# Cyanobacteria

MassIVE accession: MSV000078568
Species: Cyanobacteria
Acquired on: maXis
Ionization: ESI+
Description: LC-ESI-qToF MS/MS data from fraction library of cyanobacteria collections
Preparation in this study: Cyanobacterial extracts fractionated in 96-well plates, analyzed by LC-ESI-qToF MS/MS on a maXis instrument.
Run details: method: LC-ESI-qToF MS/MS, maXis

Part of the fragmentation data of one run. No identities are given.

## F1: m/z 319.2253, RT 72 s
       m/z  Abundance
---------------------
   101.003          7
   162.973        100
   164.976          7
   165.980          8
   176.013          9
   180.984         52
   182.980          7
   201.042          8
   240.987         69
   241.989         10
   242.926          7
   259.007          7
   317.212          9
   319.226         19

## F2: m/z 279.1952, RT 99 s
       m/z  Abundance
---------------------
   149.025         36
   153.170         34
   159.079         32
   163.121         31
   199.069         30
   199.102         32
   209.197         34
   213.058         42
   220.974         35
   222.898         47
   225.040         37
   237.960         30
   277.143         60
   279.192        100

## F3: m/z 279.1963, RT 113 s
       m/z  Abundance
---------------------
   109.100         86
   110.966         81
   119.083         78
   134.964         84
   142.906         78
   149.024         90
   156.143         97
   160.135         76
   163.121        100
   184.174         91
   195.170         76
   195.913         71
   217.091        100
   277.126         79

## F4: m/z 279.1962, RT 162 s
       m/z  Abundance
---------------------
   121.068         26
   149.024         22
   162.973         31
   163.973         23
   170.160         22
   177.162         40
   182.875         21
   203.099         37
   220.876         23
   239.982         22
   245.227         22
   254.006         24
   262.962         24
   279.193        100

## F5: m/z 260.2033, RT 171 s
       m/z  Abundance
---------------------
   126.059          6
   132.085          8
   155.088          5
   179.105          8
   183.103          5
   197.975          7
   216.174         19
   219.099        100
   220.106         10
   237.110          7
   242.186          9
   244.196          5
   245.118          5
   260.200         91

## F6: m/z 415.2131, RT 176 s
       m/z  Abundance
---------------------
   179.108          4
   204.042          3
   219.099        100
   220.101         14
   229.046          3
   237.110         10
   265.116          3
   302.017          4
   314.122          4
   316.656          4
   321.181          4
   337.206          4
   397.167          3
   413.110          5

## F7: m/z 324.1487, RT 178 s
       m/z  Abundance
---------------------
    93.056          6
    93.090          5
   132.081          6
   146.097          5
   176.111          7
   200.140          6
   209.116          6
   216.175         24
   217.179          8
   242.188         15
   243.197          8
   260.200        100
   261.202         17
   324.145         34

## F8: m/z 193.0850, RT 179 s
       m/z  Abundance
---------------------
   105.069         19
   116.105         51
   118.996         12
   119.027         11
   135.079         13
   135.110         17
   139.036         19
   141.059         14
   151.000         14
   152.049         12
   153.089         15
   179.103         11
   185.012         13
   193.083        100

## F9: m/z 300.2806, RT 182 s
       m/z  Abundance
---------------------
   150.092         25
   153.055         27
   171.128         19
   219.097         69
   220.101        100
   221.106         31
   223.091         24
   227.126         52
   237.108         18
   238.112         20
   263.130         20
   267.075         26
   298.138         22
   298.232         20

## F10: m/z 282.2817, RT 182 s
       m/z  Abundance
---------------------
    79.993          7
   106.074         10
   140.143          6
   149.023          7
   175.158          5
   187.970          7
   197.112          6
   220.078          6
   230.068          6
   238.147          5
   242.099          5
   247.094          6
   269.045          7
   282.279        100

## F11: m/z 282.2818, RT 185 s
       m/z  Abundance
---------------------
   105.070         95
   161.096         96
   177.129         49
   177.163        100
   184.166         73
   198.098         48
   202.080         87
   226.143         51
   226.212         55
   232.096         48
   247.104         47
   247.135         48
   264.151         50
   280.129         49

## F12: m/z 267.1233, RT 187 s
       m/z  Abundance
---------------------
   109.111         11
   145.104         12
   163.081         12
   165.053         11
   191.069         11
   205.133         13
   222.149         19
   224.099         12
   225.089         13
   229.125         17
   249.111         16
   265.141         33
   265.177         19
   267.119        100

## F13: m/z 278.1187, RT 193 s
       m/z  Abundance
---------------------
   160.075         50
   161.096         57
   171.117         49
   179.107         51
   193.084         64
   200.164         76
   210.162         51
   223.090         59
   224.136         52
   233.117        100
   251.175         50
   261.150         56
   276.162         93
   276.238         93

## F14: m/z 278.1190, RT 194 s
       m/z  Abundance
---------------------
   109.100         58
   175.078         47
   191.141         57
   198.116         55
   200.118         49
   210.111         81
   216.147         53
   219.137         53
   235.093         69
   237.153         48
   260.167         62
   275.124         50
   276.156        100
   276.199         60

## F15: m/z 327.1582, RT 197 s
       m/z  Abundance
---------------------
   105.076         35
   142.075         35
   159.081         36
   203.122         37
   223.127         43
   241.140         39
   261.203         45
   287.120        100
   287.213         41
   293.175         35
   307.188         52
   325.168         45
   325.200         79
   325.278         35

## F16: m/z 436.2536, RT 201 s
       m/z  Abundance
---------------------
   138.088         70
   154.125         39
   160.115         39
   227.105         39
   228.980         39
   276.151        100
   316.132         45
   342.169         40
   343.152         45
   372.254         73
   397.218         40
   420.271         45
   433.223         39
   434.335         43

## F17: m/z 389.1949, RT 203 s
       m/z  Abundance
---------------------
   260.198         20
   262.117         19
   276.143         17
   291.120         18
   294.203         43
   303.127         37
   312.213         18
   327.190         17
   329.175         19
   337.183         18
   343.148         94
   344.150         18
   345.198         18
   387.176        100

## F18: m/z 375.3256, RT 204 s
       m/z  Abundance
---------------------
   109.101          5
   145.099          2
   146.079          2
   159.079          4
   187.186          2
   205.083          3
   263.154          2
   270.242        100
   271.244         16
   272.246          4
   355.176          2
   373.165          3
   373.200          9
   375.320         85

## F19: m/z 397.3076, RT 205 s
       m/z  Abundance
---------------------
    86.106          8
   146.996         11
   185.130          6
   226.062          7
   238.178          9
   248.127          7
   250.116          7
   274.203          6
   342.154          7
   377.201         10
   379.204          7
   395.239         22
   395.323          7
   397.303        100

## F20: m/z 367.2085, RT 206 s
       m/z  Abundance
---------------------
   105.067         20
   121.101         13
   148.073         13
   194.064         20
   205.084         15
   238.125         13
   250.173         13
   292.182         12
   308.170         29
   321.189         12
   349.193        100
   350.188         18
   350.195         56
   365.191         22

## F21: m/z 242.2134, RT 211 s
       m/z  Abundance
---------------------
    99.078         17
   109.100         11
   138.092         17
   155.105         15
   162.967         13
   182.087         11
   194.154         16
   203.104        100
   205.123         11
   221.115         13
   223.130         15
   240.118         15
   240.224         15
   242.211         46

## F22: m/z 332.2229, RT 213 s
       m/z  Abundance
---------------------
    91.051         40
   107.084         53
   109.101         42
   121.062         54
   138.090         47
   159.079         82
   161.095         43
   187.146         47
   233.155         49
   313.180         40
   314.276         72
   315.191         45
   330.175        100
   330.207         68

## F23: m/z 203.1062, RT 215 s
       m/z  Abundance
---------------------
   118.036          8
   121.100          7
   127.963          7
   141.114          8
   147.089          7
   157.127          8
   160.128          7
   162.975         18
   171.083          7
   184.056          8
   191.045          9
   192.980          7
   201.196        100
   203.103         73

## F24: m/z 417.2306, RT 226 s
       m/z  Abundance
---------------------
   103.064         38
   134.018         35
   186.095         33
   213.209         38
   215.172         33
   257.096         36
   290.125         33
   309.287         33
   338.242         32
   356.256         70
   385.259         32
   387.207         35
   414.205         33
   417.228        100

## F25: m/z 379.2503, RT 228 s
       m/z  Abundance
---------------------
   111.023         22
   127.923         24
   175.145         32
   193.038         24
   199.111         23
   242.211         24
   302.198         26
   303.153         24
   316.261         54
   317.257         26
   346.316         24
   351.193         22
   377.193         29
   377.230        100

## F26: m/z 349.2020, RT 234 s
       m/z  Abundance
---------------------
   105.070         38
   175.074         33
   175.108         41
   201.087         32
   217.084         29
   219.135         38
   264.200         30
   301.141         70
   315.194         32
   321.741         33
   347.139         32
   347.182        100
   347.216         29
   347.254         33

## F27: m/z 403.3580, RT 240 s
       m/z  Abundance
---------------------
   135.063          6
   153.042          6
   155.996          6
   181.102          6
   221.051          8
   237.135          6
   253.166          5
   285.166          6
   298.271        100
   299.277         20
   307.183          6
   311.194          7
   361.313          6
   396.326          6

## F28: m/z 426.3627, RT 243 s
       m/z  Abundance
---------------------
   121.062         18
   148.077          9
   207.099          9
   212.201        100
   213.206         18
   285.172         10
   314.206         10
   340.800         10
   358.277         11
   381.198         12
   408.249         12
   423.203          9
   424.243         23
   424.284         15

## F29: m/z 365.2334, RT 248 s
       m/z  Abundance
---------------------
   147.114         11
   175.142          8
   207.095         14
   221.112         10
   232.087          8
   258.226          8
   278.055          9
   283.206          9
   295.172         11
   297.177         12
   301.931         10
   363.215         27
   363.247         14
   365.231        100

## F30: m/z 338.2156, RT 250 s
       m/z  Abundance
---------------------
   131.086         11
   156.106          9
   181.961         11
   187.103          8
   210.180          8
   212.799          8
   215.041         11
   240.204          9
   251.169         10
   275.195         12
   277.226          9
   320.258          9
   336.262          9
   338.211        100
